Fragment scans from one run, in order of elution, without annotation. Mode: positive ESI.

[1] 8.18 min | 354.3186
354.320	100
331.268	61
331.299	61
131.084	43
332.303	36
95.008	34
352.209	28
230.128	26
161.084	26
222.039	26
231.145	21
313.267	20
331.359	19
222.059	19
276.876	19
339.336	18
295.286	17
313.300	17
349.313	16
237.093	15
217.086	13
334.782	13
340.249	9
265.224	5

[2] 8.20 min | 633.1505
633.152	100
372.103	13
286.997	8
373.110	7
225.036	7
357.023	6
361.028	5
286.039	5
206.058	5
357.057	5
160.997	4
207.030	4
448.116	4
365.115	4
299.086	4
309.267	4
285.025	4
319.320	4
447.049	4
226.036	4
377.078	4
414.789	4
284.785	4
559.477	4
366.147	4
373.035	3
208.974	3
374.092	3

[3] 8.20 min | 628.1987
371.103	100
372.093	53
223.055	50
355.061	40
445.115	34
373.107	33
373.087	33
297.076	33
371.057	32
356.071	30
285.016	30
299.053	24
267.976	22
286.065	17
337.082	17
429.082	16
223.022	16
203.182	15
375.087	15
447.149	15
494.835	14
491.049	14
282.259	14
241.002	13
241.050	13
250.977	13
446.092	13
225.046	12

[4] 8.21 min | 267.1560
267.155	100
214.986	15
253.107	12
107.965	9

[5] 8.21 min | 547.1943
337.103	100
338.115	31
233.077	21
377.280	19
337.044	16
409.041	14
339.106	14
235.077	11
337.206	9
387.177	9
477.174	8
287.152	8
430.946	6
234.942	5
185.955	4

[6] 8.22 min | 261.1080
261.112	100
243.050	25

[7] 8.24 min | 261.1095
259.114	100

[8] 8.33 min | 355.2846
355.283	100
217.079	15
331.323	8
353.069	8
187.098	7
315.034	7
331.297	7
313.257	7
353.156	7
332.301	6
205.020	6
320.326	6
222.054	5
247.310	4

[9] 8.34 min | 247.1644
124.086	100
247.162	69
125.075	12
135.971	12
206.154	10
124.064	9
188.958	9
165.113	7
124.919	4

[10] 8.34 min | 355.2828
355.279	100
115.963	14
107.969	12
349.299	12
353.252	10
331.303	8
353.071	7
247.253	2

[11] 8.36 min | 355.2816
355.277	100
131.083	12
82.933	11
351.319	9
353.101	8
353.218	6
331.294	5

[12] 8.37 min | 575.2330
365.137	100
337.103	48
338.106	46
366.135	39
261.110	17
128.956	17
365.044	16
233.088	15
340.104	14
436.141	14
573.395	13
233.063	12
203.026	11
367.877	11
261.904	10
311.292	10
573.260	10
366.100	10
573.463	10
262.944	9
337.053	8
438.104	7
365.091	6
508.923	6

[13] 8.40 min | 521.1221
223.062	100
299.061	40
225.045	36
227.013	20
224.067	18
301.064	17
297.065	13
281.053	8
222.991	8
225.003	8
233.088	7
300.011	7
365.134	7
227.061	7
337.107	7
302.061	7
340.973	7
300.054	6
227.170	6
285.025	6
283.030	6
224.025	5
317.047	5
476.161	5
297.147	4
504.100	4

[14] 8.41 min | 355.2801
355.279	100
222.034	23
313.256	21
353.276	18
230.102	15
231.051	13
351.829	11
295.160	8
335.165	6

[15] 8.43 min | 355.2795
355.278	100
336.313	15
353.254	12
219.131	11
217.082	11
329.850	7
332.731	4
332.010	4

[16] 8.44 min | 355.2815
355.283	100
230.995	10
271.806	9
353.191	8
349.310	7
315.215	6
222.049	6
233.149	4
218.920	3
353.100	3
230.001	2

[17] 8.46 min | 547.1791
337.103	100
544.081	23
239.932	17
545.073	17
255.225	17
337.024	15
338.078	15
267.144	14
324.800	13
545.116	13
233.084	13
338.121	13
311.237	12
235.140	12
544.966	11
545.024	11
482.937	6

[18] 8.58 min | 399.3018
399.308	100
261.112	25
151.128	18
379.137	16
293.073	15
175.099	14
163.073	13
397.305	12
380.818	10
240.886	10
342.129	6

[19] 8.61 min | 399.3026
399.302	100
342.270	20
161.005	16
261.022	16
139.149	15
395.348	13
175.020	13
261.101	11
397.384	10
337.080	10
397.330	5

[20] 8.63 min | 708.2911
365.136	100
366.142	14
367.139	6

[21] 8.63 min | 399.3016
379.323	100
338.109	74
365.059	49

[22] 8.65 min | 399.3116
399.306	100
305.989	16
337.112	15
397.301	14
396.304	12
300.810	11
296.287	11
333.177	10
337.075	8
344.191	7
287.224	5

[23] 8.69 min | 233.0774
233.074	100
190.899	7

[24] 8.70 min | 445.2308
337.101	100
443.300	89
359.972	68
443.356	51
176.967	49
443.427	44
233.064	31
317.011	31
389.865	21
359.037	15
223.059	12

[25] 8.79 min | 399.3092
399.312	100
336.406	16
287.285	14
271.148	11
338.108	10
382.992	10
397.298	10
271.092	9
397.390	9
173.141	3

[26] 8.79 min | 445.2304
445.236	100
389.178	28
443.341	24
387.210	19
241.758	15
390.149	15
381.334	15
315.077	14
179.041	13
173.135	12
342.759	12
326.933	11
409.350	10
259.031	8
443.250	8
443.287	8

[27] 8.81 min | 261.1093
242.112	100

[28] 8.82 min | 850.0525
808.000	100
283.258	46
337.103	22
236.963	18
685.444	18
365.139	18
257.189	14
577.538	14
245.934	13
593.004	13
338.122	13
209.949	13
705.568	13
807.806	12
236.935	12
835.515	12
177.108	11
191.108	11
274.980	11
413.361	11
442.018	11
227.931	11
241.135	10
277.184	10
603.538	10
351.964	10
267.015	9
640.534	9

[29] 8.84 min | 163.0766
163.077	100
105.036	12

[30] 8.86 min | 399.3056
399.307	100
337.103	13
101.102	11
397.359	11
324.807	9
338.061	9
206.871	9
243.097	7
259.249	7

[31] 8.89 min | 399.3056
339.352	100
123.119	98
341.204	90
337.115	63
231.001	58
378.008	37
396.846	25

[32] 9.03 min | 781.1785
371.108	100
373.087	79
299.069	59
285.005	58
355.070	55
287.011	49
337.088	47
301.056	46
372.097	46
779.661	40
264.251	38
223.067	37
248.979	36
429.083	35
159.119	34
605.345	33
409.253	33
445.130	32
693.987	32
343.207	31
779.620	31
225.029	28
357.043	28
299.824	28
299.981	28
223.041	27
358.996	27
375.095	27

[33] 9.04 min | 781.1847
781.190	100
373.100	33
372.098	19
371.105	17
337.097	14
447.105	13
355.075	9
505.103	8
445.130	8
299.058	8
374.100	7
285.012	7
356.075	7
227.030	6
447.068	6
223.063	6
283.048	6
779.498	6
779.630	6
169.060	6
167.049	6
371.007	5
281.043	5
233.111	5
337.052	5
357.055	5
446.063	5
240.102	5

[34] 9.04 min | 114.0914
114.091	100
86.059	11

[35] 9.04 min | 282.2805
265.255	100
85.063	88
195.150	88
142.125	83
198.178	80
139.104	49

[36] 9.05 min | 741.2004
299.061	100
429.091	58
503.108	44
300.062	42
239.093	27
359.031	24
344.991	20
225.043	19
504.117	17
504.054	16
181.094	15
360.018	15
373.084	14
137.090	14
301.047	14
149.074	12
343.030	12
355.057	12
338.109	12
344.967	12
356.046	11
357.075	11
504.002	10
698.529	10
203.155	10
663.442	10
326.971	10
341.009	10

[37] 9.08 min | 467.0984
284.180	100
358.252	90
377.226	64
233.123	55
365.137	55
465.470	48

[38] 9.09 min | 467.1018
467.098	100
253.883	14
465.354	14
338.312	13
419.821	12
124.087	11
191.859	7
265.253	3

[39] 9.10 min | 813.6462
813.638	100
337.103	17
487.326	11
365.133	7
540.375	7
646.738	6
156.117	6
811.652	6
561.379	6
284.266	6
195.118	6
355.289	5
771.004	5
159.088	5
589.484	5
419.205	5
468.337	5
557.326	5
601.010	5
811.614	5
778.663	5
475.248	5
643.558	5
234.169	4
166.097	4
797.389	4
792.608	4
233.175	4

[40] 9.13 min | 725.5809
725.586	100
685.452	23
337.088	13
469.354	7
542.385	7
339.092	7
722.577	6
590.490	6
299.046	6
137.138	5
686.420	5
311.215	5
721.447	5
417.329	4
331.221	4
199.072	4
653.527	4
609.386	4
709.530	4
366.110	4
440.179	4
255.097	4
281.098	4
687.400	4
552.313	4
365.134	3
627.357	3
686.374	3

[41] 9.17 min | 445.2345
445.232	100
315.093	25
316.109	23
259.001	23
443.361	20
86.100	20
389.170	19
443.331	19
393.358	18
149.018	18
233.067	18
259.040	17
288.151	16
363.010	15
141.163	15
307.190	12
429.091	11
431.077	7

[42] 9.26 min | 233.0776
233.081	100
191.893	23

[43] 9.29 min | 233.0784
233.082	100
91.135	15
176.075	15

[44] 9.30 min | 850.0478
808.012	100
850.045	39
283.267	30
807.953	28
337.108	26
195.103	18
284.289	16
675.985	16
567.435	13
451.952	13
808.804	13
808.933	13
495.241	12
115.081	12
338.127	12
412.950	12
787.963	12
285.045	11
359.204	11
472.940	11
337.012	11
523.954	11
635.942	11
411.952	10
277.016	10
353.092	9
685.642	9
807.900	9

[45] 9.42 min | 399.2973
379.862	100
394.992	62
362.791	61
337.100	54
291.165	52
397.325	51
369.215	48
233.085	46
165.090	42
397.298	35

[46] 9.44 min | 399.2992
337.107	100
199.066	82
338.152	76
355.209	57
271.098	53
208.906	41
397.221	41
397.286	36
380.315	35
324.328	30
338.086	14

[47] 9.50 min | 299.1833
297.154	100
279.219	98
274.028	95
297.213	93
183.103	80
184.007	25

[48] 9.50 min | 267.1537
267.153	100
178.961	21
209.063	18
264.989	4

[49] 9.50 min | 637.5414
637.538	100
325.155	5
187.148	4
365.129	4
336.980	4
327.163	4
383.222	4
323.182	3
337.105	3
355.273	3
367.092	3
364.286	3
569.399	3
634.606	3
635.442	3
635.542	3
408.274	2
550.444	2
437.162	2
431.767	2
343.225	2
634.532	2

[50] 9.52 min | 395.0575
337.105	100
264.278	20
335.289	17
93.064	17
297.272	17
185.122	16
199.166	16
283.165	14
253.224	14
198.136	13
338.094	13
339.085	12
237.112	12
377.296	12
167.022	11
297.032	10
379.252	10
337.040	10
393.302	9
339.126	5

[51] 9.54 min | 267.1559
138.119	100
265.135	90
230.932	38

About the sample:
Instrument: maXis
Method: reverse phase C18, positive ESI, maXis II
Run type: blank
Title: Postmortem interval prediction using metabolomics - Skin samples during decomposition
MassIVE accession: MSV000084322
